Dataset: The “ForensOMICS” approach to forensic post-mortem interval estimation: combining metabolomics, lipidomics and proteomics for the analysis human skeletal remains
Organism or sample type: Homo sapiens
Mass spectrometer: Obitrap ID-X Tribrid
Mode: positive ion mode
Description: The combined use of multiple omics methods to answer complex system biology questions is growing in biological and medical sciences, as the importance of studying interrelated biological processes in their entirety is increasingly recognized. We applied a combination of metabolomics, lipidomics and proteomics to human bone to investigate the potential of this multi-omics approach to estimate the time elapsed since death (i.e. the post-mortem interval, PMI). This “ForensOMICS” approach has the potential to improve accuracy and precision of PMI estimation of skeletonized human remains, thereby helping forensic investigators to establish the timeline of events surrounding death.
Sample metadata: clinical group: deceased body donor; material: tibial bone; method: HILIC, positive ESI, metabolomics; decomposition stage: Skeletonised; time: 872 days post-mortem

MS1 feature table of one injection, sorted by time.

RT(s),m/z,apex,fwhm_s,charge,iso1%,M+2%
332,308.1208,4.2e4,6,-,-,-
332,173.1643,3.9e4,6,-,-,-
332,511.8276,4.7e4,9,-,-,-
333,622.3939,5.3e4,6,-,-,-
334,126.0545,4.4e5,16,-,-,-
334,627.0995,4.4e4,11,-,-,-
335,160.1327,5.1e5,8,1,10,-
335,100.1117,4.5e4,7,-,-,-
335,668.9816,5.8e4,19,-,-,-
335,227.0763,4.8e4,8,-,-,-
335,749.5381,4.4e4,15,-,-,-
338,629.4678,4.2e4,10,-,-,-
339,464.6327,6.9e4,3,-,-,-
339,280.0957,4.8e4,16,-,-,-
339,757.0336,4.1e4,29,-,-,-
339,194.1169,2.2e5,10,-,-,-
339,173.4623,1.2e5,2,-,-,-
339,543.3385,5.2e4,5,-,-,-
339,519.0409,4.8e4,3,-,-,-
339,479.6422,4.1e4,25,-,-,-
339,422.3832,3.9e4,5,-,-,-
340,227.1494,1.2e5,7,-,-,-
340,152.0700,8.0e4,6,-,-,-
342,156.0762,1.9e5,6,-,-,-
342,583.7426,4.8e4,10,-,-,-
342,241.2029,4.1e4,6,-,-,-
344,578.0768,2.0e5,11,-,-,-
344,563.4014,2.0e5,15,-,-,-
344,368.1924,8.8e4,6,-,-,-
344,564.0700,4.1e4,75,-,-,-
344,501.3815,3.9e4,6,-,-,-
345,127.0861,3.0e5,4,-,-,-
346,173.4595,2.3e5,4,-,-,-
346,622.4387,8.1e4,11,-,-,-
346,536.4018,7.5e4,27,-,-,-
346,745.5845,4.1e4,27,-,-,-
346,423.7759,4.1e4,12,-,-,-
346,137.0453,4.9e4,8,-,-,-
347,127.0861,3.2e5,2,-,-,-
347,146.1170,1.7e5,6,-,-,-
347,607.0930,1.3e5,10,-,-,-
347,636.7779,1.0e5,3,-,-,-
347,539.7165,7.4e4,6,-,-,-
347,231.1443,6.9e4,5,-,-,-
347,206.1168,5.4e4,6,-,-,-
347,469.8615,4.5e4,62,-,-,-
347,946.6518,4.0e4,5,-,-,-
347,641.0705,3.9e4,4,-,-,-
347,146.0806,2.0e5,3,-,-,-
347,187.1798,1.7e5,8,-,-,-
347,598.0837,7.1e4,11,-,-,-
347,190.1180,6.8e4,4,-,-,-
347,282.1802,5.4e4,6,-,-,-
347,445.7890,4.8e4,13,-,-,-
347,484.3787,4.0e4,8,-,-,-
349,126.0544,4.2e5,3,-,-,-
349,146.0806,2.2e5,4,-,-,-
350,258.2055,3.1e5,9,1,18,-
350,512.8209,4.3e4,3,-,-,-
350,277.2153,4.3e4,28,-,-,-
350,202.1795,2.5e5,6,1,11,-
350,169.0965,8.3e4,7,-,-,-
350,173.1642,5.5e4,8,-,-,-
350,909.6205,4.2e4,13,-,-,-
350,225.0838,4.1e4,7,-,-,-
350,230.1741,4.0e4,5,-,-,-
350,379.2483,3.9e4,27,-,-,-
353,160.1326,1.1e5,7,-,-,-
353,163.1224,9.0e4,7,-,-,-
353,153.1381,5.7e4,8,-,-,-
353,859.1011,5.0e4,4,-,-,-
353,159.1123,4.4e4,6,-,-,-
353,126.0545,4.5e5,18,-,-,-
353,221.9814,8.0e4,6,-,-,-
353,298.0335,6.2e4,6,-,-,-
355,755.5289,4.1e5,19,2,74,-
355,645.9655,4.0e5,65,-,-,-
355,166.0718,3.9e5,7,-,-,-
355,682.4955,3.6e5,50,-,-,-
355,616.4565,3.5e5,37,-,-,-
355,814.0721,3.3e5,27,-,-,-
355,778.0438,2.4e5,22,2,57,-
355,857.5963,2.4e5,2,2,84,-
355,792.5608,2.3e5,20,-,-,-
355,668.4802,1.9e5,34,-,-,-
355,721.5050,1.9e5,8,1,57,-
355,799.5549,1.8e5,37,-,-,-
355,902.1243,1.7e5,2,-,-,-
355,592.7522,1.7e5,24,-,-,-
355,880.1111,1.6e5,6,1,15,-
355,636.4432,1.4e5,2,-,-,-
355,836.5868,1.4e5,7,-,-,-
355,861.6671,1.4e5,2,-,-,-
355,156.1014,1.3e5,7,-,-,-
355,705.0099,1.3e5,43,-,-,-
355,553.0191,1.1e5,5,-,-,-
355,565.3587,1.0e5,2,-,-,-
355,945.6479,8.6e4,2,-,-,-
355,369.1764,8.5e4,9,-,-,-
355,524.4505,8.0e4,18,-,-,-
355,690.9944,7.6e4,10,-,-,-
355,569.0679,7.5e4,3,-,-,-
355,187.1183,7.3e4,7,-,-,-
355,171.1122,7.2e4,6,-,-,-
355,408.1848,6.9e4,13,-,-,-
355,666.4670,6.9e4,2,-,-,-
355,481.2607,6.7e4,9,-,-,-
355,906.6964,6.0e4,3,-,-,-
355,313.1497,5.7e4,6,-,-,-
355,335.1315,5.6e4,6,-,-,-
355,489.8141,5.5e4,4,-,-,-
355,848.5130,5.3e4,24,-,-,-
355,716.4356,5.3e4,12,-,-,-
355,453.4152,5.3e4,18,-,-,-
355,749.5378,5.3e4,16,-,-,-
355,788.4758,5.3e4,4,-,-,-
355,578.7452,4.9e4,8,-,-,-
355,198.1481,4.8e4,7,-,-,-
355,385.3785,4.8e4,68,-,-,-
355,673.4951,4.7e4,7,-,-,-
355,550.9189,4.6e4,9,-,-,-
355,600.4669,4.4e4,18,-,-,-
355,392.7481,4.3e4,13,-,-,-
355,669.7531,4.3e4,14,-,-,-
355,518.3156,4.3e4,4,-,-,-
355,539.2807,4.3e4,17,-,-,-
355,279.1695,4.2e4,7,-,-,-
355,198.1273,4.2e4,4,-,-,-
355,173.4604,1.1e5,6,-,-,-
357,120.0552,6.2e4,7,-,-,-
357,386.2029,5.2e4,11,-,-,-
359,130.0970,2.4e5,4,-,-,-
359,524.3727,7.5e4,23,-,-,-
360,364.1496,6.8e4,8,-,-,-
360,627.4343,5.1e4,28,-,-,-
360,176.1023,4.8e4,4,-,-,-
360,420.4041,4.8e4,76,-,-,-
360,717.5212,4.4e4,7,-,-,-
360,665.7948,4.3e4,19,-,-,-
360,994.7490,4.1e4,12,-,-,-
362,116.1065,8.6e4,6,-,-,-
363,129.0655,4.5e4,6,-,-,-
363,479.6425,4.1e4,14,-,-,-
363,173.4594,1.7e5,3,-,-,-
363,272.1233,8.8e4,7,-,-,-
363,489.8145,4.5e4,6,-,-,-
363,294.1052,4.5e4,8,-,-,-
363,197.0915,4.2e4,7,-,-,-
363,641.7754,4.2e4,13,3,66,-
366,231.1696,5.6e4,8,-,-,-
366,401.7630,4.8e4,9,-,-,-
366,670.0875,4.1e4,9,-,-,-
367,315.2269,8.2e4,8,-,-,-
368,147.1123,1.4e5,7,-,-,-
368,130.0859,7.9e4,6,-,-,-
369,252.0946,6.0e4,9,-,-,-
369,130.1028,4.5e4,6,-,-,-
369,130.0999,1.9e5,6,-,-,-
369,239.1018,7.7e4,11,-,-,-
371,608.3836,2.8e5,11,-,-,-
371,581.7009,2.6e5,3,-,-,-
371,800.0569,2.2e5,9,-,-,-
371,797.9970,2.2e5,3,-,-,-
371,592.4182,2.2e5,3,-,-,-
371,690.4932,2.1e5,11,-,-,-
371,493.9837,2.0e5,7,-,-,-
371,327.2003,1.8e5,49,-,-,-
371,533.3392,1.8e5,11,-,-,-
371,696.4358,1.7e5,11,-,-,-
371,553.7238,1.6e5,7,-,-,-
371,528.4043,1.5e5,3,-,-,-
371,568.3987,1.4e5,2,-,-,-
371,433.2828,1.4e5,62,-,-,-
371,749.0360,1.4e5,11,-,-,-
371,727.0234,1.3e5,6,-,-,-
371,256.1284,1.3e5,11,-,-,-
371,401.2613,1.2e5,11,-,-,-
371,563.7357,1.2e5,9,-,-,-
371,305.1561,1.1e5,3,-,-,-
371,597.0452,1.1e5,3,-,-,-
371,597.7493,1.1e5,2,-,-,-
371,740.4622,1.0e5,17,-,-,-
371,180.1013,9.8e4,6,-,-,-
371,612.4243,9.8e4,3,3,125,-
371,349.1827,8.8e4,5,-,-,-
371,713.0080,8.5e4,7,-,-,-
371,902.6254,8.2e4,5,-,-,-
371,445.7888,7.6e4,3,-,-,-
371,509.3273,7.4e4,3,-,-,-
371,524.7072,6.7e4,7,-,-,-
371,124.0865,6.7e4,20,-,-,-
371,393.2092,6.6e4,20,-,-,-
371,131.0940,6.5e4,8,-,-,-
371,437.2349,6.5e4,11,-,-,-
371,629.4694,6.1e4,5,-,-,-
371,261.1300,5.9e4,6,-,-,-
371,735.0209,5.6e4,18,-,-,-
371,550.9185,5.2e4,11,-,-,-
371,598.4185,4.9e4,26,-,-,-
371,525.2866,4.6e4,21,-,-,-
371,305.3024,4.4e4,35,-,-,-
371,886.5506,4.4e4,11,-,-,-
371,386.2381,4.3e4,13,-,-,-
371,583.7428,4.3e4,6,-,-,-
371,673.4950,4.1e4,6,-,-,-
371,602.9424,4.1e4,24,-,-,-
371,509.4597,4.1e4,7,-,-,-
371,597.5113,4.0e4,5,-,-,-
371,126.0545,4.5e5,21,-,-,-
371,173.4606,4.0e5,2,-,-,-
371,144.9816,2.8e5,112,-,-,-
371,149.1279,2.2e5,7,-,-,-
371,204.1588,1.5e5,5,-,-,-
371,146.1170,5.4e4,10,-,-,-
372,278.1102,1.0e5,11,-,-,-
372,289.2363,5.5e4,3,-,-,-
374,293.1211,6.4e4,6,-,-,-
374,271.1392,5.7e4,6,-,-,-
374,196.0686,5.3e4,5,-,-,-
374,232.1900,5.1e4,7,-,-,-
374,254.1126,4.6e4,7,-,-,-
375,273.2164,1.9e5,7,-,-,-
375,888.1084,4.5e4,12,-,-,-
375,600.3810,5.2e4,5,-,-,-
376,261.0895,4.9e4,4,-,-,-
376,258.1440,4.8e4,5,-,-,-
376,464.9672,4.7e4,7,-,-,-
376,965.7152,4.4e4,10,-,-,-
377,173.4595,1.7e5,4,-,-,-
378,217.1288,5.0e5,6,-,-,-
378,155.0534,2.0e5,5,-,-,-
378,467.3002,1.2e5,9,-,-,-
378,627.0992,7.2e4,4,-,-,-
378,637.1127,5.7e4,6,-,-,-
378,514.3888,5.7e4,21,-,-,-
378,524.0025,4.6e4,22,-,-,-
378,910.6238,4.2e4,6,-,-,-
379,210.1118,7.3e4,6,-,-,-
379,138.0657,5.1e4,3,-,-,-
381,182.1282,5.3e4,6,-,-,-
381,140.0814,5.6e4,5,-,-,-
382,423.2742,1.1e5,43,-,-,-
383,687.4302,3.9e5,15,-,-,-
383,173.4590,1.5e5,3,-,-,-
383,553.0189,1.5e5,18,-,-,-
383,549.2652,1.3e5,5,1,30,-
383,445.2871,1.2e5,16,-,-,-
383,644.4071,1.0e5,8,-,-,-
383,371.2271,8.6e4,8,-,-,-
383,609.3857,8.4e4,19,-,-,-
383,479.6425,7.3e4,27,-,-,-
383,509.3275,6.8e4,3,-,-,-
383,754.9731,6.8e4,8,-,-,-
383,519.0413,6.2e4,6,-,-,-
383,556.3550,4.7e4,19,-,-,-
383,412.2183,4.6e4,8,-,-,-
383,844.5834,4.6e4,18,-,-,-
383,415.2534,4.1e4,3,-,-,-
383,155.0852,6.1e4,6,-,-,-
384,669.7528,4.4e4,9,-,-,-
384,886.5498,4.4e4,18,-,-,-
385,864.5351,6.1e4,7,-,-,-
385,655.7467,5.3e4,8,-,-,-
385,520.3313,4.9e5,16,1,29,-
385,643.4040,4.7e5,6,2,48,-
385,638.4695,4.4e5,6,-,-,-
385,665.4172,4.4e5,10,2,67,-
385,731.4563,4.3e5,7,2,64,-
385,552.3502,4.2e5,6,3,76,-
385,173.4613,4.2e5,3,-,-,-
385,709.4431,4.0e5,7,2,84,-
385,621.3910,3.9e5,8,2,55,-
385,581.7005,3.6e5,3,-,-,-
385,797.4951,3.5e5,6,-,-,-
385,522.9995,3.5e5,13,3,87,-
385,748.5346,3.5e5,14,-,-,-
385,753.4692,3.5e5,7,-,-,-
385,508.3241,3.5e5,7,3,98,-
385,548.3914,3.4e5,2,-,-,-
385,145.0966,3.4e5,66,-,-,-
385,599.3781,3.3e5,10,2,48,-
385,564.3571,3.2e5,40,-,-,-
385,567.0254,3.1e5,7,1,12,-
385,687.9317,3.1e5,8,1,13,-
385,493.6491,3.0e5,20,1,20,-
385,775.4822,2.8e5,10,2,86,-
385,596.3758,2.8e5,21,3,82,-
385,819.5079,2.7e5,6,1,33,-
385,555.3517,2.7e5,3,2,41,-
385,478.9736,2.5e5,18,-,-,-
385,505.8898,2.5e5,11,-,-,-
385,652.4095,2.3e5,8,1,36,-
385,160.1075,2.3e5,6,-,-,-
385,858.0978,2.2e5,5,-,-,-
385,577.3648,2.2e5,24,2,54,-
385,511.3260,2.1e5,5,2,36,-
385,611.0514,2.1e5,5,3,135,-
385,533.7163,2.1e5,3,-,-,-
385,626.0615,1.9e5,3,-,-,-
385,822.0686,1.9e5,2,-,-,-
385,841.5210,1.9e5,5,-,-,-
385,640.7364,1.9e5,2,-,-,-
385,494.3179,1.7e5,2,-,-,-
385,489.3132,1.5e5,9,-,-,-
385,864.0354,1.4e5,26,-,-,-
385,464.2982,1.3e5,9,3,98,-
385,607.7621,1.3e5,2,-,-,-
385,192.1376,1.3e5,16,-,-,-
385,621.7680,1.1e5,3,-,-,-
385,682.9968,1.1e5,6,-,-,-
385,646.9681,1.1e5,2,-,-,-
385,533.8405,1.1e5,6,-,-,-
385,800.5581,9.1e4,10,-,-,-
385,641.0710,8.3e4,8,-,-,-
385,536.4014,8.2e4,5,-,-,-
385,670.0876,8.1e4,2,3,65,-
385,665.7947,7.8e4,5,3,100,-
385,651.7878,7.6e4,3,-,-,-
385,102.1273,7.6e4,20,-,-,-
385,710.9480,7.4e4,3,-,-,-
385,199.1183,7.3e4,5,-,-,-
385,423.7759,7.3e4,3,-,-,-
385,909.6192,6.8e4,3,-,-,-
385,525.0412,6.7e4,6,-,-,-
385,784.4874,6.6e4,26,1,52,-
385,583.7421,6.2e4,6,-,-,-
385,430.2634,5.9e4,2,-,-,-
385,553.3527,5.5e4,22,-,-,-
385,217.1048,5.3e4,7,-,-,-
385,474.2896,5.2e4,6,-,-,-
385,735.0199,4.8e4,15,-,-,-
385,994.7478,4.8e4,6,-,-,-
385,627.4344,4.8e4,22,-,-,-
385,837.0879,4.7e4,9,-,-,-
385,569.0674,4.6e4,13,-,-,-
385,828.5131,4.6e4,27,-,-,-
385,284.1776,4.5e4,13,-,-,-
385,518.3153,4.5e4,4,-,-,-
385,543.3386,4.5e4,6,-,-,-
385,881.1148,4.4e4,6,-,-,-
385,718.0224,4.3e4,4,-,-,-
385,103.9551,4.2e4,7,-,-,-
385,504.3368,4.1e4,2,-,-,-
385,951.5869,4.0e4,5,-,-,-
387,203.0144,6.3e4,7,-,-,-
387,325.9547,4.4e4,6,-,-,-
388,187.1256,7.2e4,11,-,-,-
388,712.3277,5.2e4,5,-,-,-
388,622.1018,1.0e5,3,-,-,-
388,350.1426,4.8e4,5,-,-,-
388,626.7299,4.8e4,14,-,-,-
389,328.1602,5.1e4,5,-,-,-
391,173.4596,4.2e5,2,-,-,-
391,515.2095,3.0e5,6,1,28,-
391,710.4457,1.1e5,5,-,-,-
391,776.4846,9.4e4,6,-,-,-
391,467.8016,8.8e4,5,-,-,-
391,885.5465,8.6e4,10,2,118,-
391,699.4385,7.8e4,3,-,-,-
391,538.2855,7.6e4,4,-,-,-
391,908.0619,7.1e4,19,-,-,-
391,761.5465,6.9e4,2,-,-,-
391,393.2088,6.9e4,2,-,-,-
391,929.5728,6.6e4,9,-,-,-
391,598.0837,5.3e4,6,-,-,-
391,952.0872,5.1e4,6,-,-,-
391,624.9548,4.7e4,6,-,-,-
391,888.1076,4.1e4,4,-,-,-
391,582.0350,1.9e5,24,-,-,-
391,863.5338,1.2e5,17,-,-,-
391,537.1915,5.8e4,5,-,-,-
391,159.1485,5.2e4,5,-,-,-
391,684.4280,4.1e4,5,-,-,-
392,567.3598,2.3e5,32,-,-,-
392,797.9969,1.7e5,10,2,50,-
392,625.7266,1.6e5,18,-,-,-
392,655.0776,9.9e4,10,-,-,-
392,626.3953,7.5e4,32,-,-,-
392,907.5599,7.1e4,14,1,69,-
392,930.0741,5.5e4,17,-,-,-
392,126.0656,5.3e4,4,-,-,-
392,269.1122,4.9e4,6,-,-,-
392,392.7481,4.3e4,11,-,-,-
393,479.3080,2.0e5,10,-,-,-
393,753.9706,1.8e5,6,-,-,-
393,640.4019,1.4e5,3,-,-,-
393,582.3693,1.1e5,14,-,-,-
393,666.4667,6.0e4,3,-,-,-
393,665.7946,4.8e4,5,-,-,-
393,578.3681,4.7e4,7,-,-,-
393,550.9185,4.5e4,7,-,-,-
393,475.2173,4.2e4,5,-,-,-
393,754.4718,6.9e4,16,-,-,-
393,655.7468,4.8e4,5,-,-,-
394,732.9606,3.9e4,6,-,-,-
395,229.1537,2.1e5,7,-,-,-
395,567.6940,1.2e5,8,-,-,-
395,842.0224,1.1e5,9,-,-,-
395,688.4329,1.1e5,20,-,-,-
395,284.2056,9.5e4,5,-,-,-
